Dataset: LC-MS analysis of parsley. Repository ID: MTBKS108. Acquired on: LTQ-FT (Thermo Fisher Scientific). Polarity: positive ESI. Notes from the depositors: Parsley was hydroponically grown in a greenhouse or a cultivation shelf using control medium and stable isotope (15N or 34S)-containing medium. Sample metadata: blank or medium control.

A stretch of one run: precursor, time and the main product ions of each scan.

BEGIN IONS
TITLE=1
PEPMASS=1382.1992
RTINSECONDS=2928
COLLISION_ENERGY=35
1320.883 100
END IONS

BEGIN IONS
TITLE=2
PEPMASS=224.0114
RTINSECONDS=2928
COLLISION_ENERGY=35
145.153 2
152.070 5
153.138 8
154.067 3
161.984 3
178.940 2
179.914 3
182.896 100
195.070 2
196.088 3
200.983 6
203.190 2
205.212 5
207.086 17
208.025 9
END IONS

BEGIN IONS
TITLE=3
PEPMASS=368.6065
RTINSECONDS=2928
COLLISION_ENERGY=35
116.082 25
139.176 4
200.245 8
255.065 6
291.220 3
311.675 6
313.026 8
323.134 6
324.196 5
325.392 6
326.343 31
327.197 69
328.016 4
332.326 7
341.405 32
345.421 5
350.264 100
351.317 98
END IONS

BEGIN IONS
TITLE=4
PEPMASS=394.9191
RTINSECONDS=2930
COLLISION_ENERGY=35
130.959 14
201.190 14
213.253 14
219.273 10
253.087 8
255.240 25
292.910 10
339.251 14
341.713 16
349.229 18
351.672 10
353.203 19
359.415 17
363.106 11
366.402 12
374.298 16
377.353 100
386.301 12
END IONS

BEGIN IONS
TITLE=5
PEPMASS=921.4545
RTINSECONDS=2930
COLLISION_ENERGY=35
353.259 9
559.430 11
678.241 71
719.632 19
759.490 6
790.232 77
830.180 44
841.754 27
845.466 14
860.881 7
874.904 17
886.167 28
895.924 14
900.989 26
903.103 100
904.158 15
906.616 17
913.646 8
END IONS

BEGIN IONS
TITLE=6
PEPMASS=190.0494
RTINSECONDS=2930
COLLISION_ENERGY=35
119.858 3
128.013 4
134.158 3
144.087 7
145.006 7
147.096 4
149.012 100
162.011 9
169.044 4
172.067 66
173.119 4
175.033 9
184.918 3
END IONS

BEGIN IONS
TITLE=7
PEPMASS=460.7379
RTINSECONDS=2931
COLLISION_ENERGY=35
133.165 11
265.292 8
379.960 8
396.275 8
399.775 37
412.275 11
414.225 30
415.191 25
416.740 18
419.225 29
422.986 8
424.092 25
424.956 9
437.509 10
441.687 39
442.529 100
443.397 51
451.722 15
END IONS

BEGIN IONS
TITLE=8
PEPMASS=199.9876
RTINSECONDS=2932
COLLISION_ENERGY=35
158.898 100
182.074 3
END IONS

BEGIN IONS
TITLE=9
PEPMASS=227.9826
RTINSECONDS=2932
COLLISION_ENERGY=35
186.885 100
210.157 10
END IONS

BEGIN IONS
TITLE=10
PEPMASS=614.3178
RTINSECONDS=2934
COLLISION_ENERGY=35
223.154 17
251.166 9
271.320 12
284.746 15
330.134 12
375.769 21
399.292 12
462.130 22
463.071 18
496.884 13
541.463 18
568.694 32
578.589 23
585.683 19
589.931 10
596.233 100
597.078 28
606.050 10
END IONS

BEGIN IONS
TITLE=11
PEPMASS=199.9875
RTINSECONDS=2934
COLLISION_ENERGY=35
158.952 100
182.139 3
END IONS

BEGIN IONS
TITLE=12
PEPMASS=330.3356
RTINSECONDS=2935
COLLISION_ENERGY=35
106.037 7
286.345 5
289.040 3
312.373 100
321.350 2
END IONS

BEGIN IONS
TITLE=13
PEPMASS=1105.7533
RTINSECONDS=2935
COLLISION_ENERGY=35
1059.484 100
1069.933 31
1087.432 33
1097.176 84
END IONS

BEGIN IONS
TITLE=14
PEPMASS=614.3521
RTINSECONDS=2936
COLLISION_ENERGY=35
200.167 11
248.736 17
418.006 12
459.120 62
460.983 12
464.141 15
485.830 10
524.305 10
531.584 19
544.529 38
553.478 17
556.628 17
572.291 12
578.944 18
586.569 15
595.800 71
596.562 100
597.359 57
END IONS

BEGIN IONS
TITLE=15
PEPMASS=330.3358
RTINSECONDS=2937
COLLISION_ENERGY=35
102.111 3
106.000 5
289.054 6
312.349 100
313.372 3
END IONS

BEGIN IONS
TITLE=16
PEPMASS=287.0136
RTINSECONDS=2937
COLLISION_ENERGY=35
145.067 2
154.062 4
171.214 3
172.015 2
174.959 2
193.095 2
213.212 2
222.947 3
226.902 3
243.157 3
245.253 15
246.043 46
255.151 4
258.285 4
268.301 100
269.261 47
271.089 3
END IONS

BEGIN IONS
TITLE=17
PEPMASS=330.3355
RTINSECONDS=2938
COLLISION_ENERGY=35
102.047 4
106.063 4
286.356 6
288.994 5
312.364 100
END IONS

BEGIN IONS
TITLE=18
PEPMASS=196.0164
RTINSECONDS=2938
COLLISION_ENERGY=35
107.135 3
113.090 2
123.918 4
133.043 6
136.112 2
138.016 100
139.052 13
150.998 9
151.964 5
153.079 3
154.868 84
164.994 2
177.033 12
178.105 6
END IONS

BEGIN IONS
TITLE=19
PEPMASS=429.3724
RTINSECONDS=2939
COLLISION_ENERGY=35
201.006 5
211.240 6
215.163 5
221.090 7
235.167 12
271.182 9
289.267 16
291.349 7
313.365 8
315.269 10
341.002 10
345.421 7
371.370 9
383.384 9
393.447 32
410.893 17
411.494 100
417.079 5
END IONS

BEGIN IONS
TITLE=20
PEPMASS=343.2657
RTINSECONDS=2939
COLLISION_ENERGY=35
297.341 2
301.742 6
324.400 58
325.304 100
326.405 3
END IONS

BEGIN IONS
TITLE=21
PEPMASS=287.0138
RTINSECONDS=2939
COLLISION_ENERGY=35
131.120 2
161.050 2
163.088 3
171.180 9
174.879 6
215.119 3
227.199 3
229.037 6
240.300 3
242.962 5
244.009 4
246.030 40
254.895 3
258.304 11
259.202 9
268.305 100
269.305 54
270.155 2
END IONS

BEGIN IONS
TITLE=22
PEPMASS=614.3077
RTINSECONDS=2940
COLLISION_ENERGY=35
224.918 16
243.148 8
312.351 16
330.956 14
379.165 14
459.393 15
463.297 17
464.098 11
509.096 22
538.072 10
568.467 30
572.956 12
575.565 7
579.351 9
586.530 14
595.758 98
596.514 100
597.238 72
END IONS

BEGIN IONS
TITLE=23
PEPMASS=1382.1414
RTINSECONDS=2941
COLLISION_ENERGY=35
1289.860 95
1321.927 100
END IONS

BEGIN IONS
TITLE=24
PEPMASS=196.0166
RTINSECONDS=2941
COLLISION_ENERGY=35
94.973 2
109.987 2
122.102 2
124.990 4
133.020 5
135.060 2
138.029 94
138.994 19
149.159 5
150.859 4
151.919 7
153.123 5
154.859 100
164.112 2
167.102 3
168.065 5
176.998 10
178.126 11
END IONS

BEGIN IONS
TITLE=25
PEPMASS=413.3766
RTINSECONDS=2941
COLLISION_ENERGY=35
213.204 37
215.144 15
217.170 25
219.113 25
255.302 38
259.240 16
273.264 14
301.193 65
311.343 23
314.246 21
318.121 16
340.123 17
351.355 21
353.328 33
371.432 20
372.122 27
385.384 14
394.915 100
END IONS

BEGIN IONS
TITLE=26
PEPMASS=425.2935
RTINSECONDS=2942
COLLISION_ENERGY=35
141.151 8
173.110 12
267.254 6
285.088 12
299.294 6
315.188 6
339.246 5
365.445 7
383.307 7
384.063 16
388.921 16
389.697 13
396.848 19
397.652 22
404.446 6
406.652 31
407.493 100
413.087 9
END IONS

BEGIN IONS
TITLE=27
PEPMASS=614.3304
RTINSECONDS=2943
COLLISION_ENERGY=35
265.217 18
287.096 27
324.927 18
376.452 22
444.306 16
448.974 15
480.390 17
512.069 29
524.359 28
571.199 34
572.884 35
576.250 16
577.706 24
580.075 16
591.393 16
596.291 100
597.395 100
600.116 21
END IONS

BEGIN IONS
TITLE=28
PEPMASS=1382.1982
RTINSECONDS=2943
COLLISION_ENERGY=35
1150.543 100
1364.455 31
END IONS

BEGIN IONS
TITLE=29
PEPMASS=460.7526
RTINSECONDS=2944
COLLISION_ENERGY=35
337.005 13
344.155 11
362.204 12
367.789 11
401.237 14
403.054 12
413.313 13
414.350 11
415.101 50
416.223 10
419.226 56
420.047 11
424.303 12
425.231 25
426.490 24
433.055 17
442.229 100
443.190 42
END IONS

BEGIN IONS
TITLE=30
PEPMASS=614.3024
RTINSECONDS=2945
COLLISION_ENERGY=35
353.293 13
376.107 15
421.245 11
441.132 10
445.292 8
520.190 10
521.246 8
526.134 14
543.614 15
552.246 14
571.009 25
577.426 19
578.047 22
587.191 9
596.110 100
597.315 68
598.735 7
601.984 9
END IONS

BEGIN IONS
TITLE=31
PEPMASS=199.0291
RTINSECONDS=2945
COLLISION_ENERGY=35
68.929 10
72.041 4
79.027 6
80.965 8
83.055 21
92.975 7
95.033 9
97.010 18
100.068 8
107.081 13
111.037 9
120.985 11
125.029 5
128.058 6
156.081 3
157.978 100
163.100 3
181.199 6
END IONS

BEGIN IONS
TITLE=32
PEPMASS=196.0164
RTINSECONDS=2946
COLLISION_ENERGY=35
110.056 5
124.009 2
125.088 2
133.169 3
134.081 2
138.049 100
139.132 16
149.008 3
149.964 2
151.174 5
152.040 10
153.058 5
154.857 79
167.057 4
173.053 3
177.194 6
178.107 8
END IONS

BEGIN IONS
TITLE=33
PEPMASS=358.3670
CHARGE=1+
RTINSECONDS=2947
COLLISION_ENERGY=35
102.087 14
105.962 47
138.035 3
177.023 4
268.292 3
271.243 3
275.183 5
295.191 6
299.143 3
312.331 30
313.369 5
314.374 62
316.854 24
323.323 6
337.935 5
339.709 100
349.105 6
349.936 6
END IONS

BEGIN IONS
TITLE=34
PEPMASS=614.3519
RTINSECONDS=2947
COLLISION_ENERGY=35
322.932 38
437.442 19
459.554 25
466.214 35
475.247 24
479.183 39
509.933 37
555.064 22
557.063 19
568.565 44
578.697 23
590.306 25
591.685 38
595.893 89
596.527 74
597.174 100
597.844 22
605.194 25
END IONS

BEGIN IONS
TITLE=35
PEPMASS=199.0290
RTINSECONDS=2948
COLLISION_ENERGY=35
68.897 16
72.027 5
79.000 7
81.080 11
82.911 25
86.077 5
92.933 11
95.066 11
97.070 25
99.970 8
107.041 16
109.118 5
111.092 10
114.049 7
121.007 15
128.139 9
157.902 100
181.156 10
END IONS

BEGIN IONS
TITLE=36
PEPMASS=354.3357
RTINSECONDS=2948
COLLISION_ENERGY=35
313.157 2
326.389 100
336.266 20
337.394 5
END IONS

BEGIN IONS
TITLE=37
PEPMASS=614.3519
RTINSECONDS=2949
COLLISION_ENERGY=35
198.986 14
266.005 15
366.158 15
439.767 13
463.491 22
473.136 36
483.116 11
541.194 21
542.061 17
550.748 27
560.893 18
573.519 28
574.318 14
588.187 12
592.108 25
595.626 76
596.513 100
597.352 45
END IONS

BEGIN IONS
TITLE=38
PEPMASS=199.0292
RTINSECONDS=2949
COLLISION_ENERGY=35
67.063 5
68.999 11
78.996 4
80.947 11
82.986 20
86.028 4
92.962 9
94.941 11
97.083 23
100.058 7
107.068 12
109.098 4
111.027 10
113.964 7
120.981 12
128.081 5
157.910 100
181.121 6
END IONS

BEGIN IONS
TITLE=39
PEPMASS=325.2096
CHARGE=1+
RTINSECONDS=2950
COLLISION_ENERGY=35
268.239 86
269.174 100
307.018 9
END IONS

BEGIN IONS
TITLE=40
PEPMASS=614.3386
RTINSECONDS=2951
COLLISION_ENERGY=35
309.012 9
397.053 12
412.197 8
425.234 9
507.437 10
516.078 8
521.200 13
525.407 7
559.467 10
568.428 30
569.245 13
570.369 12
572.519 14
594.393 14
596.058 100
596.805 30
598.970 20
600.878 35
END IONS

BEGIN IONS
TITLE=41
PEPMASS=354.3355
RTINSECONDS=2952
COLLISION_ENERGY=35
326.386 100
336.322 16
337.226 3
END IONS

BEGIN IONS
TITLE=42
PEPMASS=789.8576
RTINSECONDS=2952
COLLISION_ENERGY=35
370.425 33
500.020 27
502.753 6
562.190 58
641.542 19
663.045 27
677.322 100
689.005 42
731.692 11
732.617 26
743.279 8
767.165 46
771.800 59
772.580 14
END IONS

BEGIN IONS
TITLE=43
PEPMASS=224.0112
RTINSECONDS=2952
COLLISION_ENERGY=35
120.979 3
136.956 3
149.114 3
152.053 8
153.155 11
165.016 3
178.035 6
180.024 3
181.194 2
182.950 100
196.118 2
200.829 9
203.180 5
205.089 5
206.160 14
207.001 24
208.168 10
209.058 2
END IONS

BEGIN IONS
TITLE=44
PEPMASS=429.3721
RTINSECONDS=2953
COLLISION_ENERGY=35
221.031 6
235.214 8
239.230 7
246.991 5
257.271 4
289.233 9
303.348 4
316.369 4
317.211 5
319.304 4
341.149 20
355.797 5
382.740 6
383.446 10
387.872 11
393.407 16
411.399 100
412.414 5
END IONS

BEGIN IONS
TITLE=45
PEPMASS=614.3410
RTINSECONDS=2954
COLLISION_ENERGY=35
309.058 19
325.231 10
375.427 13
387.684 10
388.755 18
457.392 15
463.716 9
467.324 26
483.248 10
483.878 18
569.742 22
582.703 11
591.451 20
595.553 19
596.235 100
597.243 59
610.221 13
612.692 10
END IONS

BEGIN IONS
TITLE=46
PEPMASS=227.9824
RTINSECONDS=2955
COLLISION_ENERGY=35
186.910 100
199.994 4
209.999 13
END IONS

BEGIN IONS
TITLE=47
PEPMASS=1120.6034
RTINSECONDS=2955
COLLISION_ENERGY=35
330.256 76
988.125 45
989.846 100
1060.025 79
1102.059 73
1102.944 73
END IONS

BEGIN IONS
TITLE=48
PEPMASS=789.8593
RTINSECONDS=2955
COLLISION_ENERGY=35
431.799 17
487.238 12
638.606 7
675.800 6
684.931 24
691.760 50
693.347 58
717.107 9
720.403 41
745.893 28
772.154 100
775.153 18
END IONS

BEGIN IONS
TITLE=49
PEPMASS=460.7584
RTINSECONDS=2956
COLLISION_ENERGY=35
238.944 11
291.948 13
307.257 23
334.401 11
373.168 11
384.184 15
397.714 20
407.119 11
410.739 16
414.683 75
418.976 45
419.651 33
424.228 17
433.186 16
436.823 14
442.342 100
443.370 65
445.709 19
END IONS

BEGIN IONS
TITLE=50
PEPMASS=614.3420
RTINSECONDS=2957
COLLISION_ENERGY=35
279.208 16
286.750 24
296.694 18
308.339 20
378.446 19
437.235 21
509.613 23
556.339 14
558.203 15
567.554 20
568.630 15
572.936 69
578.872 17
580.725 14
595.802 85
596.523 100
597.423 52
604.890 18
END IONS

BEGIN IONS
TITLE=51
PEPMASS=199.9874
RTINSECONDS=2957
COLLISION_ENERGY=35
158.858 100
END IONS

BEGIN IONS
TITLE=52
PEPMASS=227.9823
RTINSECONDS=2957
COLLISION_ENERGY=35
186.963 100
192.199 2
199.778 4
204.988 3
210.174 4
END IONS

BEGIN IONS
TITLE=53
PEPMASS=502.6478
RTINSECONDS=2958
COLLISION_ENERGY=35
265.250 5
298.995 10
323.310 4
383.320 4
396.257 10
414.978 6
441.108 9
445.500 6
456.274 12
461.525 6
475.038 8
478.742 7
484.008 9
485.271 100
488.377 6
492.590 5
494.084 7
494.893 13
END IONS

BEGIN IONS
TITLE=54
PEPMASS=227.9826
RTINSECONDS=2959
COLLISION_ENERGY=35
171.044 2
186.929 100
209.263 2
210.187 14
END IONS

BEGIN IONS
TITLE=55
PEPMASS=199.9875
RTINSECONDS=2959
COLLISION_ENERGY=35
158.847 100
END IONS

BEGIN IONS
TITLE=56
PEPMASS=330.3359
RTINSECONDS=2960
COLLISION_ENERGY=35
102.048 64
106.075 90
173.224 11
186.180 6
218.136 8
225.058 6
240.080 6
251.124 7
251.961 6
252.748 8
275.167 8
284.126 16
287.771 13
289.089 100
294.329 16
295.194 6
306.887 7
308.824 14
END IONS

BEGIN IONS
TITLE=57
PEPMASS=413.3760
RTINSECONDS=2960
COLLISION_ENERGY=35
133.087 5
158.971 3
177.211 2
191.022 3
213.206 3
215.110 2
227.032 2
247.063 3
255.219 8
269.253 4
301.343 13
343.362 3
367.781 5
370.060 4
371.758 5
392.740 3
395.480 100
396.443 3
END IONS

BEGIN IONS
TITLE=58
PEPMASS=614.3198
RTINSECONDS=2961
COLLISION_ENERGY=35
177.116 8
361.937 8
374.258 13
380.119 39
418.415 13
424.273 12
446.685 10
468.991 11
508.450 17
511.918 11
529.847 8
547.976 9
556.981 7
569.180 11
584.034 9
595.171 7
596.089 100
597.046 31
END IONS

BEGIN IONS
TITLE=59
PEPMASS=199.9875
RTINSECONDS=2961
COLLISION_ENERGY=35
158.881 100
END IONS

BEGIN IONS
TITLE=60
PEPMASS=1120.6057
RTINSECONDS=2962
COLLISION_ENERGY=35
789.826 36
911.507 43
990.360 11
1053.119 61
1067.377 27
1090.320 100
1102.550 24
END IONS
